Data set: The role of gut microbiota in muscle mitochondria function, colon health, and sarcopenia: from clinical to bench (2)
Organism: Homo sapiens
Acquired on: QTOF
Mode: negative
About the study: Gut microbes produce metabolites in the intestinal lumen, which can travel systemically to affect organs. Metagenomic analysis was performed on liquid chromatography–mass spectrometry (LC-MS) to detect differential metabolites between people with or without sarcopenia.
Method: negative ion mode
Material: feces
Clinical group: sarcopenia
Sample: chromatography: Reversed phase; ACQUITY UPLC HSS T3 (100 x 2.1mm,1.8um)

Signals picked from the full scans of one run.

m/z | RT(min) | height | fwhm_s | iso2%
343.037 | 0.69 | 7.3e4 | 2 | 23
249.978 | 0.69 | 5.9e3 | 2 | -
301.026 | 0.69 | 5.4e3 | 2 | 32
189.957 | 0.69 | 3.0e3 | 2 | -
429.120 | 0.69 | 2.7e3 | 2 | 38
145.098 | 0.70 | 7.6e3 | 3 | -
441.013 | 0.70 | 2.8e3 | 3 | 38
538.990 | 0.71 | 1.1e4 | 3 | 39
287.110 | 0.71 | 4.7e3 | 4 | 14
283.028 | 0.71 | 3.5e3 | 3 | 17
636.966 | 0.71 | 3.2e3 | 2 | 50
141.017 | 0.71 | 3.1e3 | 3 | -
243.075 | 0.71 | 2.2e3 | 3 | -
201.026 | 0.72 | 1.5e5 | 3 | 8
299.002 | 0.72 | 1.6e4 | 3 | 17
96.960 | 0.72 | 1.5e4 | 3 | -
156.991 | 0.72 | 1.1e4 | 2 | -
396.979 | 0.72 | 1.0e4 | 2 | 23
494.955 | 0.72 | 5.8e3 | 2 | 32
157.035 | 0.72 | 4.3e3 | 4 | -
385.086 | 0.72 | 2.0e3 | 3 | 25
980.013 | 0.72 | 1.8e3 | 4 | -
132.030 | 0.74 | 5.7e3 | 2 | -
104.036 | 0.74 | 2.0e3 | 6 | -
176.981 | 0.74 | 6.2e3 | 3 | 48
124.008 | 0.75 | 9.6e4 | 3 | 3
146.046 | 0.75 | 2.2e4 | 3 | -
79.958 | 0.75 | 1.4e4 | 3 | -
215.032 | 0.75 | 6.0e3 | 2 | -
372.063 | 0.75 | 3.0e3 | 2 | 35
286.977 | 0.75 | 2.7e3 | 3 | -
318.992 | 0.75 | 2.1e3 | 3 | -
192.958 | 0.75 | 1.9e3 | 2 | -
359.014 | 0.76 | 9.2e3 | 6 | 14
228.036 | 0.76 | 3.9e3 | 4 | -
170.997 | 0.76 | 3.0e3 | 2 | -
230.051 | 0.77 | 5.2e3 | 4 | 16
211.082 | 0.77 | 3.8e3 | 5 | -
456.991 | 0.77 | 2.3e3 | 2 | 19
173.013 | 0.77 | 1.9e3 | 3 | -
217.003 | 0.78 | 2.9e4 | 3 | -
299.002 | 0.78 | 1.2e4 | 2 | -
396.979 | 0.78 | 7.5e3 | 2 | -
88.041 | 0.78 | 4.4e3 | 7 | -
538.990 | 0.78 | 3.2e3 | 2 | -
184.002 | 0.78 | 2.3e3 | 5 | -
221.984 | 0.78 | 2.1e3 | 3 | -
314.980 | 0.78 | 2.0e3 | 2 | -
156.991 | 0.79 | 1.7e4 | 2 | 6
494.956 | 0.79 | 4.7e3 | 2 | 31
141.017 | 0.79 | 2.5e3 | 3 | -
59.015 | 0.79 | 1.1e4 | 4 | -
131.082 | 0.80 | 3.0e3 | 6 | -
263.097 | 0.80 | 2.6e3 | 2 | -
159.078 | 0.81 | 5.9e3 | 4 | -
114.056 | 0.81 | 5.8e3 | 3 | -
120.063 | 0.81 | 4.5e3 | 5 | -
89.025 | 0.81 | 4.1e3 | 5 | -
119.035 | 0.81 | 3.2e3 | 3 | -
118.051 | 0.81 | 2.8e3 | 5 | -
101.025 | 0.81 | 2.8e3 | 7 | -
145.062 | 0.81 | 2.2e3 | 6 | -
100.040 | 0.81 | 2.1e3 | 2 | -
174.088 | 0.81 | 2.0e3 | 6 | -
202.072 | 0.82 | 2.0e5 | 2 | -
139.051 | 0.82 | 8.7e3 | 2 | -
102.056 | 0.82 | 6.7e3 | 6 | -
423.161 | 0.82 | 6.1e3 | 2 | -
95.062 | 0.82 | 2.0e3 | 3 | -
112.986 | 0.83 | 1.5e4 | 4 | -
217.119 | 0.83 | 3.6e3 | 2 | -
290.088 | 0.83 | 3.5e3 | 4 | -
175.062 | 0.83 | 3.2e3 | 3 | -
149.046 | 0.83 | 3.2e3 | 4 | -
132.030 | 0.83 | 2.6e3 | 3 | -
260.078 | 0.83 | 2.6e3 | 3 | -
172.062 | 0.83 | 2.5e3 | 2 | -
116.072 | 0.83 | 3.6e4 | 2 | -
191.056 | 0.83 | 2.3e4 | 2 | -
128.036 | 0.83 | 6.2e3 | 3 | -
174.041 | 0.83 | 4.7e3 | 2 | -
193.072 | 0.83 | 4.4e3 | 4 | -
187.108 | 0.83 | 2.7e3 | 3 | -
179.056 | 0.83 | 2.4e3 | 6 | -
245.114 | 0.83 | 2.3e3 | 2 | -
221.066 | 0.83 | 2.1e3 | 3 | -
256.059 | 0.83 | 2.1e3 | 3 | -
163.061 | 0.84 | 7.3e3 | 4 | -
161.045 | 0.84 | 5.8e3 | 3 | -
419.130 | 0.84 | 3.0e3 | 2 | -
129.020 | 0.84 | 2.6e3 | 3 | -
215.104 | 0.84 | 2.2e3 | 3 | -
166.018 | 0.84 | 2.0e3 | 6 | -
137.036 | 0.84 | 2.0e3 | 2 | -
93.046 | 0.84 | 2.0e3 | 2 | -
173.046 | 0.84 | 1.9e3 | 3 | -
147.030 | 0.85 | 8.8e3 | 2 | -
204.087 | 0.85 | 8.5e3 | 2 | -
323.098 | 0.85 | 4.8e3 | 3 | -
87.010 | 0.85 | 2.2e3 | 3 | -
359.075 | 0.85 | 2.1e3 | 3 | -
355.123 | 0.85 | 1.9e3 | 2 | -
188.056 | 0.86 | 4.8e3 | 2 | -
386.093 | 0.86 | 1.9e3 | 2 | -
61.989 | 0.87 | 2.1e3 | 3 | -
180.067 | 0.88 | 2.8e3 | 8 | -
180.034 | 0.88 | 2.4e3 | 4 | -
201.026 | 0.89 | 3.2e4 | 3 | 9
343.037 | 0.89 | 2.4e4 | 2 | 24
346.012 | 0.89 | 2.0e4 | 2 | 24
359.014 | 0.89 | 6.8e3 | 2 | -
217.003 | 0.90 | 2.3e4 | 3 | -
204.000 | 0.90 | 5.3e3 | 3 | 14
361.989 | 0.90 | 3.4e3 | 3 | -
348.986 | 0.90 | 2.9e3 | 2 | 30
374.991 | 0.90 | 2.2e3 | 2 | -
176.981 | 0.90 | 1.8e3 | 4 | -
173.013 | 0.90 | 1.8e3 | 3 | -
219.978 | 0.91 | 2.6e3 | 4 | -
189.957 | 0.92 | 2.0e3 | 13 | -
249.978 | 0.93 | 2.3e3 | 11 | -
146.966 | 0.93 | 2.0e3 | 7 | -
169.018 | 0.93 | 1.8e3 | 4 | -
130.088 | 0.98 | 5.8e3 | 4 | -
254.070 | 0.99 | 2.2e3 | 4 | -
139.051 | 1.00 | 1.9e3 | 3 | -
159.067 | 1.02 | 1.4e5 | 3 | 1
113.061 | 1.03 | 2.2e3 | 4 | -
283.930 | 1.06 | 1.9e3 | 7 | 67
93.046 | 1.08 | 3.0e3 | 2 | -
137.036 | 1.08 | 3.0e3 | 2 | -
219.847 | 1.08 | 2.7e3 | 3 | -
197.808 | 1.09 | 1.0e4 | 2 | -
195.811 | 1.09 | 9.0e3 | 2 | -
160.842 | 1.09 | 7.0e3 | 2 | -
162.839 | 1.09 | 5.8e3 | 2 | -
199.805 | 1.09 | 5.3e3 | 2 | -
141.868 | 1.09 | 2.1e3 | 4 | -
221.845 | 1.09 | 2.0e3 | 3 | -
173.093 | 1.11 | 1.9e3 | 3 | -
148.043 | 1.12 | 4.7e3 | 2 | -
217.119 | 1.12 | 3.5e3 | 3 | -
386.093 | 1.12 | 2.7e3 | 2 | -
167.022 | 1.12 | 2.3e3 | 2 | -
187.109 | 1.12 | 2.0e3 | 4 | -
462.146 | 1.12 | 2.0e3 | 2 | -
96.960 | 1.13 | 5.9e4 | 173 | -
180.067 | 1.13 | 3.2e4 | 2 | -
188.056 | 1.13 | 1.1e4 | 2 | -
135.031 | 1.13 | 9.7e3 | 2 | -
122.025 | 1.13 | 5.6e3 | 2 | -
61.989 | 1.13 | 5.0e3 | 3 | -
204.087 | 1.13 | 4.4e3 | 2 | -
78.035 | 1.13 | 4.2e3 | 2 | -
323.099 | 1.13 | 2.8e3 | 3 | -
183.016 | 1.13 | 2.7e3 | 2 | -
98.957 | 1.13 | 1.9e3 | 135 | -
111.020 | 1.13 | 1.9e3 | 3 | -
350.120 | 1.13 | 1.9e3 | 2 | -
231.135 | 1.13 | 1.8e3 | 3 | -
151.026 | 1.13 | 2.9e4 | 3 | -
355.123 | 1.13 | 1.8e3 | 3 | -
306.058 | 1.14 | 4.2e3 | 3 | -
243.062 | 1.14 | 3.6e3 | 2 | -
279.038 | 1.14 | 3.1e3 | 3 | -
245.114 | 1.17 | 4.1e3 | 6 | -
301.973 | 1.18 | 2.4e3 | 4 | -
283.931 | 1.18 | 2.2e3 | 5 | 76
113.061 | 1.18 | 1.0e4 | 3 | -
168.047 | 1.18 | 5.8e3 | 3 | -
83.051 | 1.18 | 4.7e3 | 4 | -
372.051 | 1.18 | 3.4e3 | 3 | -
341.121 | 1.18 | 2.8e3 | 3 | -
159.067 | 1.19 | 6.6e5 | 3 | 1
239.023 | 1.19 | 2.6e3 | 4 | -
130.088 | 1.20 | 5.8e4 | 3 | -
175.025 | 1.20 | 1.0e4 | 4 | -
157.015 | 1.20 | 4.9e3 | 4 | -
121.045 | 1.23 | 3.9e4 | 4 | -
77.055 | 1.23 | 7.7e3 | 4 | -
102.028 | 1.24 | 3.0e3 | 4 | -
117.020 | 1.25 | 1.7e4 | 4 | -
245.909 | 1.25 | 2.4e3 | 4 | -
99.009 | 1.25 | 2.2e3 | 4 | -
281.885 | 1.25 | 2.1e3 | 4 | -
283.883 | 1.26 | 2.1e3 | 4 | -
161.045 | 1.26 | 1.9e3 | 13 | -
241.884 | 1.27 | 2.7e3 | 4 | -
157.051 | 1.28 | 2.4e4 | 5 | -
254.070 | 1.28 | 7.4e3 | 3 | -
267.073 | 1.29 | 1.0e4 | 3 | -
317.892 | 1.29 | 2.5e3 | 4 | -
319.889 | 1.29 | 2.2e3 | 5 | -
227.067 | 1.30 | 3.4e3 | 4 | 11
282.084 | 1.32 | 2.1e3 | 4 | -
258.044 | 1.38 | 4.3e3 | 6 | -
103.040 | 1.42 | 3.6e3 | 6 | -
215.140 | 1.43 | 1.8e3 | 7 | -
251.078 | 1.44 | 8.4e3 | 5 | -
202.072 | 1.46 | 2.0e3 | 6 | -
